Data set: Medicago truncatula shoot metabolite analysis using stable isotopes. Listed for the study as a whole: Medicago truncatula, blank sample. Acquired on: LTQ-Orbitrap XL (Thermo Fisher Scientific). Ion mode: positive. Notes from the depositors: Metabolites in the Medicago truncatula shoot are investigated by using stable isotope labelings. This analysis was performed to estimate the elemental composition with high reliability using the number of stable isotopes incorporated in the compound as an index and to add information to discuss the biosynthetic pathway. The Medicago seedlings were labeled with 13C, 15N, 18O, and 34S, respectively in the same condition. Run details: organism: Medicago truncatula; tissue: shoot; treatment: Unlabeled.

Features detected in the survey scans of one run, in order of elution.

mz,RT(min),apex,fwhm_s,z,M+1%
960.518,27.81,1.9e5,9,1,54
333.145,27.81,1.8e5,11,-,-
829.459,27.85,5.7e5,9,1,48
733.350,27.85,5.1e5,9,1,34
1191.581,27.85,2.3e5,11,1,61
1120.556,27.85,2.2e5,11,1,55
649.288,27.85,2.2e5,23,1,35
1103.529,27.85,1.8e5,14,1,46
571.297,27.85,1.8e5,7,-,-
439.208,27.85,1.8e5,9,-,-
386.152,27.85,1.7e5,7,-,-
755.332,27.89,4.5e5,11,1,36
612.230,27.89,2.7e5,12,1,28
595.203,27.89,2.6e5,12,1,31
1235.572,27.89,1.7e5,9,1,70
811.412,27.93,4.7e5,14,1,41
1108.487,27.93,4.2e5,12,2,109
122.949,27.93,3.8e5,12,-,-
123.061,27.93,2.2e5,12,-,-
789.407,27.93,1.7e5,12,1,42
1134.571,27.96,5.1e5,12,1,65
661.359,27.96,3.4e5,14,1,41
649.396,27.96,3.3e5,14,1,34
121.057,27.96,2.4e5,12,-,-
615.354,27.96,2.2e5,16,-,-
921.449,27.96,2.1e5,12,1,58
633.364,27.96,1.8e5,14,1,43
106.386,27.96,1.5e5,12,-,-
121.169,27.96,1.4e5,12,-,-
485.327,27.96,1.3e5,14,1,33
858.450,28.04,5.3e5,9,1,41
799.173,28.04,3.1e5,14,1,38
913.481,28.04,1.5e5,18,1,56
863.405,28.04,1.2e5,9,-,-
557.244,28.08,5.4e5,9,2,57
943.492,28.08,3.7e5,11,1,55
1097.516,28.08,3.4e5,9,1,47
314.139,28.08,2.6e5,9,-,-
589.323,28.08,1.5e5,34,1,38
619.277,28.08,1.5e5,16,1,39
538.193,28.12,7.0e5,9,1,22
1119.561,28.12,3.4e5,11,1,58
708.288,28.12,3.1e5,9,1,41
521.166,28.12,2.5e5,9,-,-
436.219,28.12,2.3e5,9,-,-
395.156,28.12,1.7e5,9,-,-
485.145,28.12,1.5e5,9,-,-
503.156,28.12,1.4e5,9,-,-
1045.524,28.12,1.3e5,11,1,47
632.314,28.12,1.2e5,9,-,-
1089.550,28.15,7.0e5,9,1,57
451.218,28.15,3.0e5,11,1,21
361.150,28.15,2.1e5,9,-,-
210.047,28.15,1.7e5,11,-,-
221.175,28.15,1.6e5,11,-,-
305.133,28.19,1.6e5,11,2,35
455.192,28.19,1.4e5,9,-,-
959.523,28.19,1.3e5,11,-,-
634.381,28.23,6.4e5,11,1,33
553.302,28.23,6.3e5,13,1,31
305.248,28.23,4.8e5,13,1,21
323.259,28.23,2.0e5,11,1,19
287.237,28.23,1.9e5,15,1,24
296.128,28.23,1.3e5,11,-,-
615.354,28.26,6.6e5,13,1,42
518.726,28.26,5.7e5,15,2,53
976.444,28.26,5.5e5,11,2,105
649.396,28.26,5.1e5,13,1,38
1002.529,28.26,4.9e5,13,1,53
633.365,28.26,4.8e5,13,-,-
781.439,28.26,3.8e5,15,1,38
108.278,28.26,3.5e5,13,-,-
485.327,28.26,2.9e5,11,1,31
696.397,28.26,2.4e5,11,1,42
106.386,28.26,2.2e5,13,-,-
1041.424,28.26,2.2e5,15,1,55
1357.733,28.26,2.1e5,8,1,62
1453.232,28.26,1.9e5,8,-,-
108.389,28.26,1.7e5,13,-,-
439.322,28.26,1.6e5,13,1,34
1435.703,28.26,1.4e5,8,2,163
421.311,28.26,1.3e5,13,-,-
279.108,28.26,1.3e5,15,-,-
1444.718,28.26,1.3e5,8,-,-
1453.733,28.26,1.2e5,8,-,-
323.128,28.30,7.3e5,11,1,23
666.241,28.30,5.9e5,13,1,32
500.271,28.30,3.6e5,13,-,-
665.391,28.30,2.6e5,17,1,38
483.245,28.30,1.4e5,11,-,-
679.299,28.30,1.2e5,13,-,-
509.370,28.33,3.0e5,11,1,29
631.277,28.33,2.9e5,11,1,34
677.283,28.33,2.5e5,11,1,40
498.256,28.33,1.4e5,11,-,-
749.376,28.33,1.2e5,11,-,-
565.193,28.37,3.2e5,11,-,-
649.288,28.37,3.0e5,11,1,38
582.219,28.37,2.7e5,11,1,34
961.522,28.37,2.5e5,11,1,30
663.267,28.37,2.3e5,13,1,32
811.449,28.37,2.1e5,11,1,42
525.255,28.37,1.5e5,9,-,-
797.434,28.37,1.3e5,11,1,51
965.474,28.37,1.3e5,11,-,-
1221.593,28.40,2.5e5,9,1,65
1089.513,28.40,2.2e5,11,-,-
526.742,28.40,2.2e5,9,2,48
108.167,28.40,2.2e5,9,-,-
995.484,28.40,2.1e5,9,1,46
547.237,28.40,1.6e5,9,-,-
395.119,28.40,1.3e5,9,-,-
1106.540,28.44,4.0e5,11,1,57
563.141,28.44,1.5e5,11,1,22
1091.548,28.48,1.4e5,12,-,-
512.210,28.52,4.3e5,7,2,56
528.266,28.52,4.0e5,12,-,-
1007.448,28.52,3.6e5,10,1,52
535.146,28.52,2.8e5,10,1,24
1263.603,28.56,2.5e5,12,1,59
957.507,28.56,2.2e5,12,1,58
526.219,28.56,1.2e5,12,-,-
486.255,28.60,6.1e5,12,1,23
514.287,28.60,2.0e5,12,-,-
602.303,28.60,1.2e5,9,-,-
988.513,28.64,7.1e5,9,1,47
708.345,28.64,5.2e5,11,1,33
530.318,28.64,3.3e5,12,1,27
809.433,28.64,2.1e5,14,1,53
993.469,28.64,1.4e5,9,1,54
547.109,28.64,1.2e5,9,-,-
819.351,28.68,7.1e5,11,1,36
566.282,28.68,6.9e5,9,1,27
841.333,28.68,4.5e5,9,1,43
429.153,28.68,2.9e5,9,2,35
864.409,28.68,1.3e5,9,1,44
167.013,28.71,2.9e5,34,-,-
125.986,28.71,1.7e5,32,-,-
231.153,28.71,1.5e5,73,-,-
546.219,28.75,1.5e5,14,1,24
633.293,28.75,1.5e5,11,1,35
678.351,28.75,1.3e5,11,1,33
646.329,28.75,1.2e5,10,-,-
944.450,28.78,4.6e5,8,1,45
372.166,28.78,4.2e5,10,1,18
337.129,28.78,3.3e5,8,1,19
752.408,28.78,2.9e5,8,1,35
505.224,28.78,1.9e5,17,-,-
186.957,28.78,1.7e5,30,-,-
355.139,28.78,1.7e5,8,-,-
747.360,28.78,1.4e5,10,1,40
528.303,28.78,1.4e5,11,1,28
465.234,28.78,1.2e5,8,-,-
483.245,28.78,1.2e5,10,-,-
1090.545,28.82,2.7e5,11,1,52
327.160,28.85,4.1e5,8,1,24
314.139,28.85,2.6e5,8,1,14
580.261,28.85,2.4e5,9,-,-
557.164,28.85,2.2e5,8,1,30
463.159,28.87,5.5e5,12,1,18
976.405,28.87,4.2e5,8,1,57
456.208,28.87,3.0e5,10,-,-
679.299,28.87,2.9e5,8,1,38
683.270,28.87,2.5e5,8,1,36
706.346,28.87,1.8e5,6,-,-
665.320,28.87,1.7e5,10,1,52
557.256,28.87,1.3e5,12,-,-
580.240,28.87,1.3e5,8,-,-
724.357,28.87,1.2e5,7,-,-
973.503,28.89,7.7e5,9,1,45
629.262,28.89,3.9e5,9,1,38
195.546,28.89,3.8e5,16,2,18
203.057,28.89,2.3e5,16,2,16
677.283,28.89,1.9e5,13,1,40
442.241,28.92,5.9e5,12,1,24
442.246,28.92,3.4e5,9,1,41
442.204,28.92,3.3e5,9,1,20
442.250,28.92,2.9e5,9,-,-
281.103,28.92,1.7e5,9,-,-
442.268,28.92,1.6e5,13,-,-
354.140,28.92,1.2e5,11,-,-
442.186,28.92,1.2e5,11,-,-
276.085,28.92,1.2e5,9,-,-
868.372,28.94,8.2e5,9,2,99
201.040,28.94,8.1e5,9,1,10
127.039,28.94,6.7e5,9,-,-
335.134,28.94,6.5e5,9,1,18
871.380,28.94,5.3e5,9,1,40
305.124,28.94,5.3e5,9,1,12
299.113,28.94,5.2e5,9,1,14
1080.470,28.94,4.8e5,8,2,94
894.456,28.94,4.7e5,8,1,32
353.145,28.94,4.5e5,9,1,14
836.378,28.94,4.1e5,9,1,42
293.087,28.94,3.7e5,9,1,10
497.115,28.94,3.3e5,9,1,18
143.034,28.94,3.0e5,9,-,-
655.246,28.94,2.8e5,8,-,-
110.557,28.94,2.8e5,11,-,-
407.192,28.94,2.7e5,9,1,22
1290.620,28.94,2.7e5,6,1,52
195.102,28.94,2.6e5,9,-,-
275.077,28.94,2.6e5,9,1,13
479.104,28.94,2.6e5,8,-,-
105.018,28.94,2.5e5,9,-,-
1273.594,28.94,2.5e5,6,1,55
893.362,28.94,2.5e5,11,1,41
500.235,28.94,2.3e5,11,1,21
617.194,28.94,2.2e5,9,1,29
229.035,28.94,2.2e5,9,-,-
219.050,28.94,2.0e5,9,-,-
416.145,28.94,1.8e5,11,2,31
290.088,28.94,1.7e5,9,-,-
311.098,28.94,1.6e5,11,-,-
145.050,28.94,1.6e5,11,-,-
213.040,28.94,1.4e5,9,-,-
876.358,28.94,1.3e5,6,2,70
515.126,28.94,1.3e5,6,-,-
319.103,28.94,1.2e5,9,-,-
359.095,28.94,1.2e5,11,-,-
693.278,28.97,7.0e5,8,1,33
232.078,28.97,4.4e5,16,2,31
887.345,28.97,4.2e5,12,1,40
664.261,28.97,1.7e5,9,2,54
442.275,28.97,1.4e5,11,-,-
463.150,29.00,5.1e5,16,1,20
533.130,29.00,4.0e5,8,1,25
1089.587,29.00,3.0e5,11,1,59
957.508,29.00,1.4e5,10,1,48
394.208,29.05,2.8e5,9,-,-
946.502,29.05,1.5e5,11,1,50
538.183,29.05,1.5e5,9,1,32
633.293,29.15,6.4e5,8,1,35
552.266,29.15,4.4e5,10,1,27
1059.503,29.15,3.0e5,10,1,58
491.211,29.19,5.9e5,10,1,21
451.218,29.19,1.7e5,10,-,-
1221.592,29.19,1.6e5,10,1,63
285.076,29.22,5.2e5,10,1,16
318.228,29.22,1.2e5,48,1,20
177.149,29.26,6.4e5,10,1,8
425.203,29.26,4.5e5,10,1,22
351.129,29.26,3.9e5,10,1,13
871.380,29.26,2.8e5,8,1,38
444.234,29.26,2.4e5,10,-,-
369.140,29.26,2.2e5,13,-,-
509.155,29.26,2.0e5,13,1,18
444.176,29.26,1.9e5,8,2,31
215.561,29.26,1.9e5,10,-,-
442.216,29.26,1.5e5,8,-,-
212.063,29.26,1.2e5,10,-,-
1089.550,29.29,2.2e5,15,1,53
595.370,29.32,6.9e5,13,1,32
616.318,29.32,2.9e5,11,1,31
315.087,29.32,2.5e5,11,1,20
1059.539,29.32,1.3e5,11,1,55
838.408,29.36,3.3e5,9,1,39
958.502,29.36,1.9e5,9,-,-
578.249,29.36,1.3e5,9,2,49
946.502,29.40,6.3e5,9,1,49
929.476,29.40,4.3e5,9,1,47
484.215,29.40,1.2e5,9,2,57
660.308,29.44,2.4e5,12,1,26
606.350,29.48,2.8e5,12,1,33
589.323,29.48,1.2e5,12,1,34
709.309,29.52,6.1e5,12,1,40
587.307,29.52,4.3e5,12,1,34
604.334,29.52,1.3e5,14,1,32
609.289,29.52,1.2e5,12,-,-
357.155,29.56,7.3e5,9,1,16
379.137,29.56,3.0e5,9,1,20
290.197,29.56,2.9e5,25,1,17
402.213,29.56,2.3e5,9,1,18
235.133,29.56,2.3e5,9,-,-
483.245,29.56,2.2e5,20,-,-
306.243,29.56,1.8e5,9,-,-
754.367,29.56,1.6e5,12,1,32
569.297,29.56,1.2e5,12,-,-
530.318,29.59,6.2e5,11,1,25
447.184,29.59,4.3e5,11,1,19
536.177,29.59,3.9e5,9,1,27
602.303,29.59,3.5e5,11,1,26
519.151,29.59,3.4e5,9,1,25
510.224,29.59,1.8e5,11,-,-
470.260,29.59,1.6e5,11,-,-
177.149,29.59,1.6e5,11,-,-
463.150,29.59,1.4e5,11,-,-
969.471,29.63,1.8e5,9,1,45
425.202,29.63,1.7e5,11,-,-
766.402,29.63,1.7e5,16,1,53
986.498,29.63,1.7e5,9,1,56
604.319,29.67,4.7e5,9,1,27
593.354,29.67,4.4e5,14,1,30
587.292,29.67,4.0e5,9,1,26
749.376,29.67,3.8e5,11,1,48
587.322,29.67,3.5e5,11,1,34
542.318,29.67,3.4e5,11,1,25
519.242,29.67,3.1e5,11,1,21
713.354,29.67,1.9e5,9,1,33
569.312,29.67,1.9e5,11,1,42
1059.503,29.67,1.8e5,14,1,59
609.274,29.67,1.8e5,11,1,27
731.365,29.67,1.5e5,9,1,42
632.350,29.67,1.4e5,11,-,-
1075.534,29.71,3.6e5,14,1,58
838.408,29.75,1.6e5,11,1,45
741.330,29.79,2.1e5,9,1,41
663.267,29.82,7.9e5,11,1,37
556.297,29.82,1.7e5,14,1,25
566.310,29.82,1.7e5,14,1,29
483.245,29.86,8.0e5,12,-,-
171.149,29.86,6.8e5,9,1,21
500.271,29.86,5.2e5,12,1,25
648.256,29.86,4.3e5,14,1,35
693.314,29.86,3.4e5,12,1,44
1231.613,29.86,2.8e5,12,1,69
505.227,29.86,2.3e5,12,1,21
528.303,29.86,2.0e5,12,1,24
661.288,29.86,1.7e5,19,1,40
616.310,29.86,1.5e5,12,2,80
842.455,29.90,5.2e5,9,1,41
825.428,29.90,4.1e5,9,1,40
125.986,29.90,2.0e5,206,-,-
530.318,29.90,1.3e5,12,-,-
957.507,29.94,7.1e5,9,1,50
582.219,29.94,5.8e5,9,1,31
589.323,29.94,5.0e5,12,1,31
565.193,29.94,3.1e5,9,1,35
595.370,29.94,1.8e5,17,1,32
323.259,29.94,1.7e5,12,-,-
611.305,29.94,1.6e5,12,1,30
606.350,29.94,1.6e5,19,1,41
484.240,29.98,5.8e5,9,1,22
167.013,29.98,3.0e5,208,-,-
571.312,29.98,2.0e5,12,1,33
471.177,29.98,1.6e5,9,1,26
587.292,29.98,1.5e5,9,-,-
346.223,29.98,1.5e5,68,1,18
489.195,29.98,1.2e5,9,-,-
522.188,30.02,2.7e5,17,1,27
593.354,30.06,5.6e5,14,1,32
315.087,30.06,1.9e5,10,-,-
545.130,30.06,1.5e5,10,-,-
610.381,30.06,1.4e5,37,1,26
454.229,30.06,1.3e5,21,1,18
971.486,30.10,5.5e5,10,1,51
599.272,30.14,1.4e5,14,1,33
483.244,30.18,4.1e5,12,1,24
691.298,30.18,2.4e5,12,1,32
505.226,30.18,1.7e5,12,-,-
500.271,30.22,4.5e5,12,1,22
736.412,30.22,3.0e5,9,1,34
605.262,30.22,2.9e5,9,1,29
528.302,30.22,1.8e5,12,-,-
647.272,30.26,2.3e5,19,1,39
284.150,30.26,1.4e5,9,-,-
1062.550,30.30,3.8e5,12,1,53
122.171,30.30,1.4e5,14,-,-
1121.516,30.30,1.3e5,14,1,60
574.181,30.30,1.3e5,9,-,-
780.439,30.33,3.2e5,11,1,39
752.408,30.33,1.5e5,11,-,-
1087.534,30.33,1.2e5,12,1,59
981.505,30.37,4.3e5,11,1,53
106.614,30.37,3.9e5,11,-,-
519.752,30.37,3.1e5,11,2,46
106.725,30.37,2.1e5,11,-,-
1004.581,30.37,1.8e5,13,1,56
646.329,30.37,1.7e5,11,1,24
499.239,30.37,1.3e5,11,2,53
723.325,30.41,8.3e5,13,1,37
315.087,30.41,2.3e5,11,1,18
700.249,30.41,1.8e5,13,1,38
706.329,30.41,1.8e5,8,1,30
401.179,30.44,5.7e5,10,1,19
229.589,30.44,4.6e5,10,2,20
774.413,30.44,3.9e5,10,1,38
616.319,30.44,3.7e5,8,1,25
425.179,30.44,3.3e5,11,1,21
398.170,30.44,2.5e5,8,-,-
929.476,30.44,2.3e5,10,1,56
209.076,30.44,2.0e5,10,2,21
361.186,30.44,2.0e5,10,-,-
448.255,30.44,1.9e5,11,1,22
417.144,30.44,1.8e5,10,-,-
231.050,30.44,1.5e5,10,-,-
798.413,30.44,1.5e5,8,-,-
343.176,30.44,1.4e5,10,-,-
663.268,30.44,1.3e5,10,1,33
221.076,30.44,1.3e5,11,-,-
218.081,30.44,1.2e5,10,-,-
946.393,30.47,3.7e5,13,1,46
1085.555,30.47,3.7e5,13,1,58
392.192,30.47,2.4e5,17,1,17
424.255,30.47,1.4e5,10,-,-
151.112,30.47,1.3e5,17,-,-
758.382,30.51,4.3e5,11,1,35
461.200,30.51,1.6e5,11,-,-
741.355,30.51,1.2e5,11,1,32
648.256,30.54,7.3e5,9,1,34
